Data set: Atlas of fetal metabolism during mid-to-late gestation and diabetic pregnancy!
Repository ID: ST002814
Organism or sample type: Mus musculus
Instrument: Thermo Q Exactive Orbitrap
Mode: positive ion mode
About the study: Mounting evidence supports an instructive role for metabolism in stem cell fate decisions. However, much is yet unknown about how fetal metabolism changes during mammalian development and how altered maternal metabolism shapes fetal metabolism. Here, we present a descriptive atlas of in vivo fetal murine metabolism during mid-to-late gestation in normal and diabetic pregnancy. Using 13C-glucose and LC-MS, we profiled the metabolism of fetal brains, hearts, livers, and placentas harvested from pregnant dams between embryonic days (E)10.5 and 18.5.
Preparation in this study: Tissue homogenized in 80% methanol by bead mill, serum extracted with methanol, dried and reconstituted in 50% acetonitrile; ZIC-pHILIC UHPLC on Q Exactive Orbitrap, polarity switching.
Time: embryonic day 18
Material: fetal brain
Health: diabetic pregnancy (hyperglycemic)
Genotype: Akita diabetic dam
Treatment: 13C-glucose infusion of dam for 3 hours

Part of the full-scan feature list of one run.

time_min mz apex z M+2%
1.31 212.131 4.8e4 - -
1.41 808.511 1.6e5 - -
1.46 89.842 1.9e5 - -
1.50 84.396 1.9e5 - -
1.50 81.618 1.8e5 - -
1.50 78.615 1.4e5 - -
1.55 496.419 1.8e5 - -
1.55 380.336 1.8e5 - -
1.55 81.617 1.6e5 - -
1.55 540.445 1.6e5 - -
1.55 163.148 1.5e5 - -
1.55 299.257 1.4e5 - -
1.60 199.169 1.9e5 - -
1.60 452.393 1.9e5 - -
1.60 81.069 1.5e5 - -
1.60 149.132 1.4e5 - -
1.60 123.117 1.3e5 - -
1.65 70.820 1.8e5 - -
1.65 318.239 1.8e5 - -
1.65 240.231 1.6e5 - -
1.65 563.357 1.6e5 - -
1.65 270.278 1.4e5 - -
1.70 283.116 1.9e5 - -
1.70 711.552 1.8e5 - -
1.70 526.291 1.6e5 - -
1.70 207.158 1.5e5 - -
1.70 306.299 1.4e5 - -
1.75 352.245 1.8e5 - -
1.75 564.692 1.5e5 - -
1.75 438.297 1.5e5 - -
1.80 209.153 1.9e5 - -
1.80 256.249 1.8e5 - -
1.80 249.195 1.7e5 - -
1.80 169.122 1.6e5 - -
1.80 199.180 1.1e5 - -
1.84 243.206 1.6e5 - -
1.84 221.169 1.5e5 - -
1.84 244.226 1.4e5 - -
1.84 180.101 1.2e5 - -
1.89 207.137 1.6e5 - -
1.89 257.185 1.3e5 - -
1.94 186.112 1.8e5 - -
1.94 231.170 1.7e5 - -
1.94 243.170 1.3e5 - -
1.94 214.143 1.1e5 - -
1.99 196.132 1.9e5 - -
1.99 121.101 1.8e5 - -
1.99 218.138 1.7e5 - -
1.99 213.159 1.4e5 - -
1.99 196.096 1.3e5 - -
1.99 236.165 9.7e4 - -
1.99 141.090 9.5e4 - -
1.99 228.122 9.5e4 - -
2.04 223.153 1.6e5 - -
2.04 260.185 1.2e5 - -
2.04 86.060 1.1e5 - -
2.09 383.325 1.3e5 - -
2.09 343.313 7.4e4 - -
2.09 157.086 3.5e4 - -
2.14 192.068 1.6e5 - -
2.14 151.096 1.5e5 - -
2.14 162.112 7.8e4 - -
2.14 129.091 4.8e4 - -
2.14 381.296 4.3e4 - -
2.14 376.341 4.2e4 - -
2.20 172.116 1.6e5 - -
2.20 197.093 1.5e5 - -
2.20 189.131 1.5e5 - -
2.20 590.359 1.2e5 - -
2.20 130.086 1.2e5 - -
2.20 168.122 1.2e5 - -
2.20 125.071 1.1e5 - -
2.20 143.081 6.1e4 - -
2.20 251.102 5.9e4 - -
2.20 134.081 5.9e4 - -
2.20 71.085 5.2e4 - -
2.20 340.331 4.3e4 - -
2.20 460.280 3.9e4 - -
2.25 173.128 1.9e5 - -
2.25 194.117 1.4e5 - -
2.25 136.021 7.5e4 - -
2.25 729.523 5.3e4 - -
2.25 738.574 5.0e4 - -
2.25 579.367 4.9e4 - -
2.25 215.164 4.7e4 - -
2.25 246.133 3.6e4 - -
2.25 311.240 3.1e4 - -
2.25 174.022 2.9e4 - -
2.30 83.085 5.3e4 - -
2.30 282.109 4.9e4 - -
2.30 172.152 3.7e4 - -
2.30 208.190 3.6e4 - -
2.35 132.102 8.5e4 - -
2.35 282.322 7.5e4 - -
2.35 432.236 4.5e4 - -
2.35 466.174 4.0e4 - -
2.35 218.174 2.8e4 - -
2.40 280.214 7.2e4 - -
2.40 201.112 3.1e4 - -
2.40 244.190 2.7e4 - -
